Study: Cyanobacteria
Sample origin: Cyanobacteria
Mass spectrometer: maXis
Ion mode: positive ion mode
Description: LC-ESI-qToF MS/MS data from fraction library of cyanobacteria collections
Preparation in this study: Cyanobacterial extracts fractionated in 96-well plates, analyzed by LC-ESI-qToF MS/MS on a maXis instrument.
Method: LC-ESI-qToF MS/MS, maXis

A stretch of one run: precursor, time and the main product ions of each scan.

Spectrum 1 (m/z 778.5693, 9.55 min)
```text
264.270:11
265.253:9
282.277:28
283.280:13
326.272:7
566.514:9
584.523:21
585.524:13
602.535:100
603.539:57
604.538:33
760.559:16
761.555:9
778.566:64
```

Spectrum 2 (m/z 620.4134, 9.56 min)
```text
129.985:10
159.119:11
339.174:10
366.234:11
456.736:12
469.305:10
573.661:10
584.889:11
603.611:10
606.449:13
617.800:11
617.924:15
618.432:19
620.410:100
```

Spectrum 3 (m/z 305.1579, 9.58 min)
```text
87.083:5
165.015:5
167.036:4
175.126:5
176.141:4
222.994:4
238.916:5
250.153:5
265.906:4
286.008:4
288.115:4
290.210:4
303.108:14
305.158:100
```

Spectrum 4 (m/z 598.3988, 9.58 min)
```text
140.139:9
243.152:12
327.932:10
369.268:14
450.509:10
462.364:9
498.748:11
528.858:9
529.233:12
536.216:9
595.383:26
595.914:9
596.380:28
598.394:100
```

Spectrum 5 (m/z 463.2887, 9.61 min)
```text
135.048:63
199.083:66
270.311:83
349.214:75
397.203:92
397.719:71
403.263:80
406.178:66
408.267:66
418.252:86
420.000:60
460.918:74
461.166:75
463.286:100
```

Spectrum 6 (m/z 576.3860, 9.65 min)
```text
166.093:12
232.129:12
252.883:7
306.899:8
430.898:8
439.743:8
442.867:13
573.347:11
573.914:17
574.279:14
574.318:8
574.412:17
574.827:10
576.382:100
```

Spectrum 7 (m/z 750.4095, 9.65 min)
```text
96.107:13
195.138:10
210.137:14
226.954:22
258.168:11
271.983:10
297.816:11
430.270:13
636.796:11
704.647:16
709.375:100
710.382:64
711.375:50
712.380:39
```

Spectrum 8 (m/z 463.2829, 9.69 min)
```text
155.152:31
211.044:19
242.281:34
265.965:19
289.177:19
293.232:20
379.186:25
389.208:21
393.195:22
424.703:20
461.209:23
461.290:20
461.513:22
463.283:100
```

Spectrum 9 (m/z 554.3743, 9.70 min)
```text
200.826:6
232.147:8
341.336:7
446.846:6
543.374:9
544.384:11
545.392:8
551.356:32
551.506:8
551.756:6
551.833:10
551.896:23
552.357:20
554.371:100
```

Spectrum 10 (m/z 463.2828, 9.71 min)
```text
186.080:100
208.999:77
239.910:63
242.302:77
247.200:100
265.167:63
327.925:67
337.249:67
362.917:61
382.223:68
420.036:63
428.238:91
448.138:63
450.754:61
```

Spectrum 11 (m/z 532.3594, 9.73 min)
```text
175.033:9
177.116:14
226.952:20
364.161:10
395.723:9
402.807:9
465.219:8
483.273:8
495.198:11
529.322:9
529.446:9
529.888:8
530.309:9
532.355:100
```

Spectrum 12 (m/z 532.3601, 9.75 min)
```text
185.087:10
193.128:11
238.184:10
254.148:13
314.242:12
421.236:11
443.352:11
521.873:16
522.816:10
529.322:21
529.559:11
529.810:10
530.340:14
532.358:100
```

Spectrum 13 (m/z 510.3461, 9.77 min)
```text
226.950:7
351.202:5
373.714:10
474.819:5
492.556:6
494.371:6
499.346:8
499.866:10
507.325:17
507.796:12
507.874:6
508.338:21
508.579:95
510.346:100
```

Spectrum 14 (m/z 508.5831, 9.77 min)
```text
123.114:8
155.068:9
166.090:10
184.885:9
188.100:8
232.129:9
254.135:9
292.238:10
304.906:8
306.824:8
373.203:9
441.295:11
441.782:9
508.580:100
```

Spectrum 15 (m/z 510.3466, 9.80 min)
```text
215.050:10
264.927:9
306.903:8
373.211:9
442.296:8
467.794:11
499.346:9
506.320:8
507.321:18
507.811:16
508.333:14
508.582:100
508.824:10
510.346:68
```

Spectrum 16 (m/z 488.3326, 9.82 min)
```text
188.111:10
210.013:7
250.084:10
287.143:8
298.305:8
316.309:8
398.223:8
419.144:8
454.786:8
477.833:10
485.789:11
486.292:13
486.501:8
488.333:100
```

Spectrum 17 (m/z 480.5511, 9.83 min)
```text
109.102:5
111.117:6
167.860:6
256.317:8
304.899:6
342.956:7
345.109:5
377.386:5
401.331:5
407.186:5
436.702:6
441.130:6
478.297:6
480.548:100
```

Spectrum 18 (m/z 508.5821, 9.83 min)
```text
144.073:12
187.099:8
226.955:11
254.275:8
268.822:8
306.890:7
396.807:8
409.168:12
435.231:7
467.806:9
490.524:7
492.324:9
505.210:8
508.580:100
```

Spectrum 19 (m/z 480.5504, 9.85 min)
```text
166.093:4
199.120:5
351.205:6
383.001:4
412.237:4
413.267:4
432.176:4
433.915:4
445.807:4
447.065:4
453.403:4
477.055:5
477.299:4
480.549:100
```

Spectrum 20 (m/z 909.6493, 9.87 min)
```text
226.950:26
274.171:9
295.702:9
498.891:8
522.598:10
523.602:8
634.876:9
702.861:9
706.960:9
800.559:8
844.528:9
905.932:9
907.721:9
909.640:100
```

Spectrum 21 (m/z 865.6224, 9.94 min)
```text
214.132:7
226.949:21
325.213:7
332.935:7
340.892:7
430.910:8
498.940:8
566.884:7
592.813:7
702.906:7
728.795:8
809.843:7
854.565:7
865.621:100
```

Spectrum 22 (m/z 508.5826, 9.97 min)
```text
123.114:4
177.114:5
271.144:4
298.284:5
415.748:5
437.244:5
449.129:4
459.228:5
460.790:4
505.315:6
505.419:7
506.238:4
506.420:8
508.580:100
```

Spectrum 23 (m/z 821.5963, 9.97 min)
```text
158.044:8
158.963:10
197.973:9
218.193:8
227.951:10
298.913:9
498.317:9
508.570:8
564.039:11
735.477:8
737.470:8
818.212:10
819.465:12
821.589:100
```

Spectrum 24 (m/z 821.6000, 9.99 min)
```text
199.984:6
209.149:6
226.951:10
241.093:6
448.948:6
450.970:6
758.728:6
799.528:7
802.282:6
817.520:9
818.283:6
819.477:7
819.567:5
821.595:100
```

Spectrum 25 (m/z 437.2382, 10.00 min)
```text
82.116:7
221.134:7
252.879:7
308.116:7
320.858:7
337.724:10
360.158:10
367.218:8
371.169:7
397.195:8
417.194:9
419.384:8
434.284:23
437.237:100
```

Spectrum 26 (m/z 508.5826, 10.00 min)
```text
226.955:6
243.289:6
256.313:8
260.887:7
264.927:6
284.324:6
374.908:7
427.905:7
435.846:9
438.238:7
473.441:6
505.466:6
506.241:7
508.579:100
```

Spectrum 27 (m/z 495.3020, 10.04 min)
```text
157.085:3
226.950:6
290.963:3
294.940:3
362.933:4
375.247:3
437.230:4
463.276:2
463.790:2
492.544:4
493.223:3
493.316:4
493.545:3
495.298:100
```

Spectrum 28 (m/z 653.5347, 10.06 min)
```text
115.088:9
137.135:9
156.987:11
193.192:9
226.950:20
327.273:9
374.249:10
447.902:12
495.283:9
504.311:10
532.002:11
566.325:9
651.446:14
653.530:100
```

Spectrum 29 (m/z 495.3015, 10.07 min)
```text
158.961:2
217.142:1
226.951:7
357.767:1
360.320:4
390.158:2
438.246:1
451.786:1
463.269:2
479.256:1
492.552:3
493.270:1
493.549:2
495.299:100
```

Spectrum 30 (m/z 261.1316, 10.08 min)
```text
213.134:5
219.102:8
258.171:5
259.074:6
259.124:6
259.160:8
261.130:100
```

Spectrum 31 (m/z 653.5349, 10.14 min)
```text
162.017:3
226.949:3
254.122:3
314.856:3
365.731:3
378.922:4
395.194:3
396.283:5
540.348:3
591.899:4
650.476:3
650.550:4
651.425:4
653.531:100
```

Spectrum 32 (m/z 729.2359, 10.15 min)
```text
226.955:22
298.239:13
302.213:9
302.689:10
320.856:11
373.310:9
388.850:10
431.274:9
468.331:13
592.815:17
658.369:11
685.425:10
726.462:15
727.457:100
```

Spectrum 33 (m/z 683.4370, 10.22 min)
```text
201.136:12
226.950:15
283.268:11
408.266:11
410.227:11
459.791:11
478.934:10
518.352:11
555.376:12
575.388:12
614.402:10
628.727:12
667.221:11
683.432:100
```

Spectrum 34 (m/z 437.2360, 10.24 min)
```text
132.104:7
133.087:6
141.159:7
199.098:6
223.243:8
298.026:7
301.172:7
320.852:6
323.826:6
345.112:6
373.218:7
403.411:7
435.208:6
437.235:100
```

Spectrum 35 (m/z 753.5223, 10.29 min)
```text
359.878:11
578.357:12
579.367:12
637.395:11
709.378:13
710.386:22
711.383:17
712.356:13
712.409:15
718.446:12
750.519:14
751.480:24
751.570:14
753.523:100
```

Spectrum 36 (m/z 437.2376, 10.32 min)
```text
123.115:9
153.166:10
184.890:8
212.966:7
301.231:7
321.866:8
331.176:7
331.228:7
343.683:9
355.727:10
386.101:7
434.221:10
434.298:7
437.235:100
```

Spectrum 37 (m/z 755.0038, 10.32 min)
```text
218.149:33
354.234:35
486.913:38
495.301:44
554.341:35
592.494:42
621.498:42
630.406:34
710.387:41
711.382:90
712.372:35
740.215:36
751.499:46
755.008:100
```

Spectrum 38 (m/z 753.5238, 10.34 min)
```text
298.914:10
362.273:10
592.500:15
619.414:9
621.487:14
638.494:16
651.454:11
689.469:10
709.383:13
710.387:26
711.375:10
749.438:10
751.499:12
753.525:100
```

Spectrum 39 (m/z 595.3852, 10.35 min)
```text
200.105:9
252.876:20
273.141:10
310.317:11
321.863:9
350.942:9
362.921:10
421.850:11
525.291:9
547.284:10
572.333:9
579.406:9
593.475:10
595.381:100
```

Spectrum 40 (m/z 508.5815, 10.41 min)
```text
129.994:3
270.314:4
288.149:3
338.955:4
391.198:3
439.270:4
441.299:7
442.796:3
466.443:3
488.336:3
505.357:3
505.677:3
506.573:8
508.581:100
```

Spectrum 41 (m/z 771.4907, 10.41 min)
```text
226.949:59
362.921:16
430.903:19
467.815:13
498.896:22
499.910:16
554.360:12
566.892:14
605.893:15
634.874:19
702.854:16
769.405:13
769.865:13
771.487:100
```

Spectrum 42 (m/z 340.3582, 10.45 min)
```text
143.036:6
270.728:8
309.140:5
338.356:3
340.355:100
```

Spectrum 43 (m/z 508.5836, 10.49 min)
```text
213.169:7
226.964:9
240.188:7
255.298:8
304.969:7
308.899:8
338.021:6
361.141:7
439.243:7
441.289:10
442.283:7
443.324:11
506.572:7
508.582:100
```

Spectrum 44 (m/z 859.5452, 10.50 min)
```text
219.076:10
226.948:20
243.938:10
289.682:9
318.856:9
420.890:9
441.297:100
442.303:42
522.595:9
526.340:11
548.686:10
809.844:9
810.745:9
859.535:50
```

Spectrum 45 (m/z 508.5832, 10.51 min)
```text
149.022:7
197.123:7
253.821:8
282.311:7
306.903:9
352.322:7
397.100:8
437.249:8
441.298:21
442.304:9
479.253:8
492.550:9
505.351:8
508.582:100
```

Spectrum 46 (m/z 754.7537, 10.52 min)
```text
198.955:46
226.950:82
400.260:54
417.255:50
457.805:50
486.328:59
578.503:61
621.406:55
706.478:47
711.377:82
712.399:76
718.969:69
737.228:48
754.745:100
```

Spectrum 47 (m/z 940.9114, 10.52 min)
```text
158.964:8
226.952:25
294.949:7
375.263:7
520.575:7
522.370:6
522.597:100
523.602:46
524.597:12
526.586:9
566.871:8
650.420:8
762.526:6
901.312:7
```

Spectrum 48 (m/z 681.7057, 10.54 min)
```text
226.950:53
459.297:33
511.852:36
519.341:43
562.368:35
613.346:32
614.353:38
647.429:33
666.629:40
677.458:38
678.480:65
679.483:52
679.603:36
681.700:100
```

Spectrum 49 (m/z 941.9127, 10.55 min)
```text
226.951:25
291.229:6
362.933:11
400.809:6
423.282:7
441.288:8
520.564:7
522.597:100
523.601:64
524.601:16
537.914:9
551.252:6
634.881:13
780.270:7
```

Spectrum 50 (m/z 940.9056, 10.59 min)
```text
201.119:6
226.950:17
238.012:4
262.883:4
362.918:7
442.872:5
511.369:4
521.590:4
522.595:100
523.596:41
524.598:6
636.911:4
707.460:4
920.375:4
```

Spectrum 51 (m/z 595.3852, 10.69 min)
```text
184.884:8
252.875:12
295.199:8
324.894:9
352.803:9
362.928:11
392.190:9
424.160:9
439.969:8
525.293:13
592.382:8
592.487:36
593.493:25
595.382:100
```

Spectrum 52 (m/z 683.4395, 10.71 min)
```text
215.149:9
217.119:10
226.947:11
237.150:8
258.181:9
292.187:10
320.882:8
478.316:8
535.345:11
606.412:8
613.324:15
681.444:19
681.681:10
683.436:100
```

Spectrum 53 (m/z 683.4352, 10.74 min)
```text
158.966:6
173.119:6
215.149:8
226.946:13
430.915:7
439.345:6
505.315:8
510.329:6
548.366:6
613.336:9
614.346:12
681.447:10
681.704:16
683.431:100
```

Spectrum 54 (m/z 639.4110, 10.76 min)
```text
122.092:7
158.966:7
228.956:7
270.885:7
283.258:10
358.905:8
510.704:8
552.350:7
569.316:20
618.424:7
631.464:8
636.444:10
637.447:9
639.406:100
```

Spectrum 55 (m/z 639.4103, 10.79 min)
```text
129.987:8
203.088:9
207.064:9
226.941:9
293.228:8
306.894:8
331.209:8
343.225:11
431.278:8
489.224:8
586.556:7
636.412:10
637.379:18
639.407:100
```

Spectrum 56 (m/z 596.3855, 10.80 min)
```text
158.958:22
161.025:20
214.027:25
226.945:29
254.246:22
268.969:20
323.073:23
430.912:49
526.305:20
567.941:22
592.645:22
594.398:25
594.520:100
596.384:91
```

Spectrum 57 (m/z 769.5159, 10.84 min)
```text
158.965:33
226.951:100
362.929:52
430.910:20
498.904:42
566.884:34
568.895:25
634.875:35
634.932:23
754.998:29
755.299:20
765.524:17
766.526:22
767.518:24
```

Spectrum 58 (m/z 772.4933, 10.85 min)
```text
158.960:18
226.951:100
362.926:22
430.915:20
498.904:22
566.883:21
634.876:23
665.448:19
710.747:16
756.514:17
769.016:22
769.257:31
769.628:15
772.487:55
```

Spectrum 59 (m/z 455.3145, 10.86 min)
```text
124.130:1
136.086:1
320.865:3
329.168:1
375.771:1
385.214:1
413.267:2
414.271:2
419.763:2
445.761:1
453.163:2
453.227:2
453.293:3
455.313:100
```

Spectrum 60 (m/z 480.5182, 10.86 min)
```text
144.137:5
155.075:6
171.075:6
209.036:8
228.227:5
237.058:5
242.277:10
256.263:17
256.299:12
441.296:20
442.301:10
474.306:6
478.288:9
480.513:100
```
